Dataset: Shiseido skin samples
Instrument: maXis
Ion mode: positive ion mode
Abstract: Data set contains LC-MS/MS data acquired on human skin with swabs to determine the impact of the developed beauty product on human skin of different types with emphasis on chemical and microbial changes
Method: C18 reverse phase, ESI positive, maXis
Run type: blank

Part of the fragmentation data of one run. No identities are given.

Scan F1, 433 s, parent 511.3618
strong (>30%): 511.356
medium (5-30%): 181.156 229.080 509.335 341.270 212.199 263.194 240.999 459.324 151.071 172.998 341.167 140.072 508.315 423.288 348.258 469.372 494.376

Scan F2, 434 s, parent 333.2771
strong (>30%): 333.276
medium (5-30%): 149.058 313.293 331.309 331.205 174.146 199.111 315.297 267.023 309.182 314.292
weak (<5%): 136.123 173.099 331.256 317.301

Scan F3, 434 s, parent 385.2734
strong (>30%): 385.273
medium (5-30%): 219.173 383.357 383.297 383.229 305.294 107.088 143.008 161.092 160.027 229.117 250.223 349.342 369.251 308.226 219.133 311.185 177.153

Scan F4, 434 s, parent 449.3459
strong (>30%): 407.303 447.376 447.342 409.280 447.312 153.009
medium (5-30%): 172.990 181.082 206.169 157.003 160.047 247.017 432.244 155.107 365.205 114.066 194.078 195.042

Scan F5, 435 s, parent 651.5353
strong (>30%): 367.262
medium (5-30%): 305.244 369.274 368.268 307.256 367.329 323.256 306.251 359.268 485.369
weak (<5%): 308.267 357.263 449.378 649.465 327.266 370.271 649.494 183.049

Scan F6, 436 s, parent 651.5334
strong (>30%): 367.264 305.245
medium (5-30%): 307.261 368.266 369.275 365.142 353.275 370.270 459.380 649.522 281.160 517.463
weak (<5%): 483.728 635.539 319.231 321.244 477.359 309.266

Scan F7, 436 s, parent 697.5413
strong (>30%): 367.265 353.266 369.278 368.264
medium (5-30%): 354.271 370.285 413.254 327.270 695.541 369.176 204.106 405.760 373.317 380.295 130.161 374.305 242.940 355.267

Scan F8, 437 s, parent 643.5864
strong (>30%): 643.586 407.304
medium (5-30%): 171.015 391.309 409.299 641.549 640.558 153.007 408.308 172.013
weak (<5%): 641.944 320.225 373.293 318.315 641.430 141.087 173.014 355.226

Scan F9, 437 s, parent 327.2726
strong (>30%): 327.273
medium (5-30%): 95.018 325.267 109.102 311.295 265.258 293.292
weak (<5%): 245.179 267.134 131.056 113.027 253.289 268.104 317.245 253.198 162.130 308.298 312.309

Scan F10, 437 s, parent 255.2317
strong (>30%): 255.228 107.086 237.216 108.093 212.151 171.981 111.091 194.135 237.006 135.115 213.055
medium (5-30%): 183.049 215.228 211.077 150.132 194.050 152.949 212.024

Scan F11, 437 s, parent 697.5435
strong (>30%): 367.263 353.264 368.267 369.286
medium (5-30%): 695.546 354.264 329.290 360.283 187.139 148.072 349.275 455.309 445.264 234.028 243.947 239.124 365.772 111.118

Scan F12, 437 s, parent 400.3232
strong (>30%): 219.173 177.127 368.792 215.134 220.177
medium (5-30%): 359.291 359.781 353.282 212.141 157.050 384.325 398.288 96.089 231.155 277.060 345.161 362.325 398.320

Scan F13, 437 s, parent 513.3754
strong (>30%): 513.377
medium (5-30%): 511.357 359.276 212.159 350.795 368.288 350.274 359.253 359.792 101.066 177.112 185.130 341.765 283.159 294.089 261.104 368.783 510.268

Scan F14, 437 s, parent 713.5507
strong (>30%): 367.264 369.278
medium (5-30%): 368.266
weak (<5%): 370.283 429.268 523.914 671.608 431.277 365.317 373.295 711.532 199.985 229.012 381.281 223.156 427.294 115.109 366.239

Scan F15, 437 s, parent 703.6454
strong (>30%): 643.586 644.593 391.308
medium (5-30%): 392.308 171.013 645.589 407.303 685.633 686.642
weak (<5%): 155.020 355.271 327.268 646.602 137.008 156.998 408.308 371.282 393.309

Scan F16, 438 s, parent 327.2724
strong (>30%): 327.272
medium (5-30%): 95.017 281.236 267.230 93.069 249.256 325.268 147.017 113.024 309.226 309.256 269.286 311.254 275.270 311.317 287.153 310.311 95.084

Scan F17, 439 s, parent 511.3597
strong (>30%): 511.360
medium (5-30%): 509.364 207.136 476.280 501.353 475.337 165.085 123.116 347.298 376.290 331.090 399.327 508.545 509.323 508.162 412.265 472.357 473.353

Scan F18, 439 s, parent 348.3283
strong (>30%): 329.265 331.305 232.066 249.254 307.267 306.247 253.162 124.033 332.306 246.908 304.170 113.041 307.212 287.227 290.099 285.219 346.284 329.161

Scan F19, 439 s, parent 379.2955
strong (>30%): 250.084 377.309 117.037 329.285 242.157 227.244 291.273
medium (5-30%): 315.160 197.073 232.067 337.277 337.120 360.775 233.136 318.295 119.084 367.273 350.270

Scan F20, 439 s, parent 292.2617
strong (>30%): 292.263
medium (5-30%): 158.970 180.116 212.260 273.253 275.267 274.166 221.150 233.125 99.079 222.213 268.950 233.155 181.921 143.027

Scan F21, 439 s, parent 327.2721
strong (>30%): 327.273
medium (5-30%): 269.280 251.266 139.151 270.280 325.273 97.101 195.193 267.298 99.065 287.309 149.128 139.111 177.162 284.306 269.170 293.222 135.047

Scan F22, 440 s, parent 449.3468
strong (>30%): 407.303 409.284 171.011 171.138
medium (5-30%): 447.341 447.372 447.254 389.290 269.167 397.790 155.015 303.219 435.363 180.109 345.239 409.378 153.010 301.096

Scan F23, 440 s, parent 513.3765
strong (>30%): 511.359 368.290 368.782
medium (5-30%): 360.283 341.784 90.058 510.408 174.952 359.781 369.794 118.096 151.153 241.122 350.783 171.014 327.270 479.271 339.212

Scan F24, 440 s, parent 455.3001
strong (>30%): 455.295 453.287
medium (5-30%): 174.984 411.288 388.208 174.957 214.058 227.234 367.272 453.342 421.373 395.357 415.256 295.202 417.327 315.153 352.365 209.063

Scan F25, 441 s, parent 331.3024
strong (>30%): 331.302 329.224 269.284 313.291 270.274 329.279 158.155
medium (5-30%): 287.180 83.028 177.130 219.011 311.273 127.098 75.027 293.246 314.119 258.908 117.069

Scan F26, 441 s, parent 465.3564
strong (>30%): 465.352
medium (5-30%): 407.305 171.136 463.261 297.085 463.381 300.216 207.037 463.306 388.364 310.187 315.106 206.057 193.123 325.135 365.245 167.107 119.083

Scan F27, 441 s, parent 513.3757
strong (>30%): 513.375 511.361
medium (5-30%): 359.289 327.270 206.127 368.787 333.031 341.264 200.982 80.947 224.136 351.268 325.219
weak (<5%): 167.068 230.051 458.286 459.862 235.118

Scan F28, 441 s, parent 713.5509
strong (>30%): 367.264
medium (5-30%): 368.268 369.274
weak (<5%): 371.279 307.255 711.440 524.926

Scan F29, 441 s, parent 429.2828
strong (>30%): 429.281 427.255
medium (5-30%): 364.261 171.099 323.238 369.230 149.935 137.006 369.285 82.945 179.182 395.274 273.086 283.096 427.313 327.277 301.123 370.237

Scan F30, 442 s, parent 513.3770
strong (>30%): 513.374 511.358
medium (5-30%): 368.282 369.291 359.279 352.276 171.061 475.411 327.277 271.207 429.282 251.203 334.145 360.282 493.070 371.271 367.278 497.364

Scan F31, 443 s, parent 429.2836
strong (>30%): 427.295 427.251 410.363 115.075 369.268 396.259 354.267 387.247 411.352 420.246 369.311 371.340 427.380 370.330 193.998 370.277 301.143 341.242

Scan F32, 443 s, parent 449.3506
strong (>30%): 407.299 408.298 171.011
medium (5-30%): 409.282 447.328 90.057 125.096 156.964 435.348 172.990 191.140 433.324 156.996 433.365 337.237 154.984 415.325 139.167

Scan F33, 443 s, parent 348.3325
strong (>30%): 307.267 329.291 265.256 86.066 326.254 266.251 306.244 289.220 250.255 117.074 91.054 85.105 305.255 309.260 199.097 141.168 131.076 249.275

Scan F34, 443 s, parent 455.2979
strong (>30%): 455.299 453.280
medium (5-30%): 421.369 419.400 155.072 395.243 285.163 101.058 255.177 142.132 295.187 437.411 441.318 199.075 143.008 160.016 403.284 279.175

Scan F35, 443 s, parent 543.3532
strong (>30%): 543.350 541.345 523.404 359.283 524.425 245.058
medium (5-30%): 389.289 540.458 377.299 234.143 541.479 368.794 371.245 350.280 329.159 540.373 515.415 199.160

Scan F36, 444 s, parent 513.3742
strong (>30%): 513.378 511.364
medium (5-30%): 368.288 320.835 179.110 475.383 295.687 111.116 155.110 313.138 171.009 115.079 225.071 476.398 359.280 172.011 275.124 165.095

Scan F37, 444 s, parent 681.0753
strong (>30%): 353.282 515.423 368.287 359.778 359.282 515.927 350.278 350.776 516.421
medium (5-30%): 395.298 643.582 516.920 206.126 337.233 368.792 387.263 171.014 242.151

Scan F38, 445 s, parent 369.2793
strong (>30%): 369.280
medium (5-30%): 367.264
weak (<5%): 116.999 367.362 183.175 209.232 176.124 145.048 367.192 95.092 242.100 135.060 331.265 245.102 171.019 253.284 307.261 268.267

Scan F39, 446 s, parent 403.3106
strong (>30%): 171.139 403.315 401.268
medium (5-30%): 172.144 301.214 360.822 368.284 275.153 297.329 333.291 345.168 185.130 401.351 360.339 401.225 224.134 369.289 191.110

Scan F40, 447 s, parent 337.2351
strong (>30%): 337.235
medium (5-30%): 177.166 335.250 206.205 95.085 186.991 321.278 335.215 335.293 317.320
weak (<5%): 333.946 335.134 261.259 335.183 122.064 319.222

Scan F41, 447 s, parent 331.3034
strong (>30%): 331.306
medium (5-30%): 315.254 313.292 259.185 329.229 77.004 81.067 329.188 121.107 117.072 229.104 329.325 169.153 237.182 85.091 329.268 251.248 314.297

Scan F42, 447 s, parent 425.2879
strong (>30%): 425.289
medium (5-30%): 407.301 423.264 172.992 423.331 285.054 365.215 423.165 157.014 409.108 113.062 137.027 257.203 139.140 167.141 292.069 281.244 369.275

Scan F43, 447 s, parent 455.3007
strong (>30%): 455.300
medium (5-30%): 453.293 143.013 191.108 435.238 359.257 413.229 408.296 209.115
weak (<5%): 340.061 412.289 171.017 172.050 181.994 397.198 410.276 167.142 367.263

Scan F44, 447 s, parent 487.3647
strong (>30%): 171.014 487.365 469.361 325.261 485.351 467.343 468.351 239.112 313.205
medium (5-30%): 359.780 402.995 439.223 445.439 172.016 209.078 189.026 301.155 469.248

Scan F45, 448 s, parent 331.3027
strong (>30%): 331.307 329.294 97.102 195.209 147.091 203.123 291.145 315.250 293.277
medium (5-30%): 95.017 270.289 195.135 271.223 133.070 97.014 259.189 137.128 295.288

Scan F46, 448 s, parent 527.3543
strong (>30%): 527.356 525.340
medium (5-30%): 525.415
weak (<5%): 524.408 525.251 275.109 467.334 194.033 493.413 404.237 245.096 445.266 443.248 524.357 325.269 234.157 524.916 215.096

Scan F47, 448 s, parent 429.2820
strong (>30%): 429.283
medium (5-30%): 427.290 427.154 369.287 273.178 145.120 239.171 241.141 121.105 197.195 299.248 410.286 427.443 245.068 172.992 387.252
weak (<5%): 185.059 84.975

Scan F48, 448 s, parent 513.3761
strong (>30%): 511.362 513.378
medium (5-30%): 359.280 233.143 239.120 240.122 133.113 157.123 221.105 190.947 185.099 493.206 360.781 510.492 350.296 110.097 144.019 368.292

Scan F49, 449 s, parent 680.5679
strong (>30%): 368.286 515.928 359.283 368.789 359.786 515.421 353.287
medium (5-30%): 215.131 516.422 233.143 350.771 351.271 369.277 354.284 212.155 115.074 171.012 360.289

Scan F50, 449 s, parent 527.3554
strong (>30%): 527.356 525.340
medium (5-30%): 509.336 525.410
weak (<5%): 260.122 229.997 498.266 217.195 524.390 177.086 525.538 511.373 268.984 215.123 506.241 301.177 215.056 365.259

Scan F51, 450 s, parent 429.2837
strong (>30%): 429.282
medium (5-30%): 427.297 415.277 173.042 121.039 174.034 175.149 408.297 347.175 403.228 225.115 316.271 177.164
weak (<5%): 141.059 143.014 411.355 255.141 398.934

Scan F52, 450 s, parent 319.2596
strong (>30%): 319.259
medium (5-30%): 317.252 317.218 109.064 101.063 124.116 175.147 218.122 102.061 85.101 285.152
weak (<5%): 317.369 303.231 303.289

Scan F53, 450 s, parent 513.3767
strong (>30%): 513.377 511.360
medium (5-30%): 368.295 359.282 360.281 350.279 242.148 218.980 359.785 307.245 409.274 203.140 341.271 254.144 233.173 495.403 215.145 281.154

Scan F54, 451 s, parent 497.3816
strong (>30%): 497.381
weak (<5%): 495.326 477.404 479.393 351.785 459.339 494.603 335.209 233.159 298.160 369.275 180.022 215.110 405.222 270.235 411.297 495.839 90.052

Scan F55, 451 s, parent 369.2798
strong (>30%): 369.278
medium (5-30%): 367.266 292.293 324.324
weak (<5%): 351.366 81.068 181.126 117.051 289.155 353.285 221.192 335.302 311.192 293.215 331.268 312.283 268.266 299.072

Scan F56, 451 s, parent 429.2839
strong (>30%): 429.283
medium (5-30%): 341.256 427.303 308.202 157.030 411.281 166.941 357.195 178.134 173.043 365.348 261.145 388.250 331.300 365.192 367.238 113.094 371.320

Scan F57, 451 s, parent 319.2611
strong (>30%): 319.261
medium (5-30%): 97.102 151.149 152.938 262.139 257.264
weak (<5%): 150.942 317.174 272.093 197.132 234.083 316.144

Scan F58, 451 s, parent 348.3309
strong (>30%): 305.246 331.305 307.260 329.276 95.021
medium (5-30%): 346.344 291.225 199.095 270.915 171.023 308.265 332.303 330.273 307.228 306.255 213.191 143.083 314.309

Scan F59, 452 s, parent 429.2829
strong (>30%): 429.286
medium (5-30%): 427.306 341.248 197.156 427.236 133.050 426.292 373.351 393.124 85.065 311.300 241.211 369.192 414.282 323.232
weak (<5%): 324.239 369.279 263.166

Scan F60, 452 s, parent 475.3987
strong (>30%): 475.401 473.291
medium (5-30%): 473.372 408.295 239.113 413.257 171.018 156.020 407.313 123.033 291.080 212.138 163.074 415.264 472.360 193.069 415.294 473.441

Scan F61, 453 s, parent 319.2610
strong (>30%): 319.259
medium (5-30%): 113.142 195.140 232.077 317.164 151.094 207.094
weak (<5%): 255.264

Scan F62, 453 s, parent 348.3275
strong (>30%): 329.298 329.270 346.720 131.090 307.212 149.134 330.290 307.256 223.121 141.005 331.180 333.249 331.334 241.126 313.278 307.301 306.311 319.270

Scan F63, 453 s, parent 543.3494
strong (>30%): 543.349 541.331
medium (5-30%): 287.117 455.303 500.372 541.384 515.920 525.413 244.056 287.093 289.118 516.419 516.441 359.774 367.273 221.150 359.806 374.190

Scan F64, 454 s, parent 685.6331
strong (>30%): 685.635 391.306 643.590 171.015
medium (5-30%): 644.590 353.284 392.309 153.004 645.590 354.290 155.019 407.299 137.012 393.309
weak (<5%): 172.015 121.013 389.294 373.299

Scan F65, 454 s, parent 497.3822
strong (>30%): 497.383
weak (<5%): 495.352 495.235 169.071 81.067 161.137 452.274 409.269 327.282 494.576 435.296 368.286 381.172 478.404 256.101 324.244 266.163 303.231

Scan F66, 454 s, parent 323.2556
strong (>30%): 323.254 139.147 235.214
medium (5-30%): 95.087 307.261 283.258 321.244 281.149 321.269 185.096 176.040 210.224 110.030 307.147 243.134 305.253

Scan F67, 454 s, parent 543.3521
strong (>30%): 543.351 541.410 541.336
medium (5-30%): 287.112 523.413 368.284 456.305 190.928 369.287 359.297 525.329 123.129 188.029 524.400 366.231 117.090 211.029 171.021

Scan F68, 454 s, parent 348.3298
strong (>30%): 307.258 331.291 163.131 269.226 290.253 331.171 303.154 306.285 332.310 308.227 291.154
medium (5-30%): 115.019 307.289 280.204

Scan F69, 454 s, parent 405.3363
strong (>30%): 405.331 403.319
medium (5-30%): 140.038 137.014 154.005 363.274 331.295 361.258 231.126 237.180 349.194 403.208 179.104 389.265 266.181 369.326 165.156 255.229

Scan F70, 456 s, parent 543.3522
strong (>30%): 543.352 541.350 287.106 359.279
medium (5-30%): 331.304 523.406 301.124 171.015 524.409 540.395 368.805 315.142 182.061 111.115 208.990 533.401 285.259 186.136

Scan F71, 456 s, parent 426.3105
strong (>30%): 409.279 407.314 196.992
medium (5-30%): 424.325 135.107 266.005 367.266 373.320 157.032 173.014 144.018 174.986 145.009 349.290 189.113 352.074 118.032 339.244

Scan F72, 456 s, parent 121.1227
strong (>30%): 121.122 103.111
medium (5-30%): 79.073
weak (<5%): 80.978

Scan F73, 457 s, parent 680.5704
strong (>30%): 359.279 368.286 515.429 353.282 515.924 368.787
medium (5-30%): 185.131 643.588 350.277 359.785 215.125 205.121 677.507 359.405 341.266 351.773 224.137 354.293

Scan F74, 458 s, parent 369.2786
strong (>30%): 369.282
medium (5-30%): 285.010 329.324 355.071 367.252 318.036
weak (<5%): 127.030 173.145 367.127 207.039 135.121 291.287 299.070 313.297 353.302 367.157 293.247 109.066
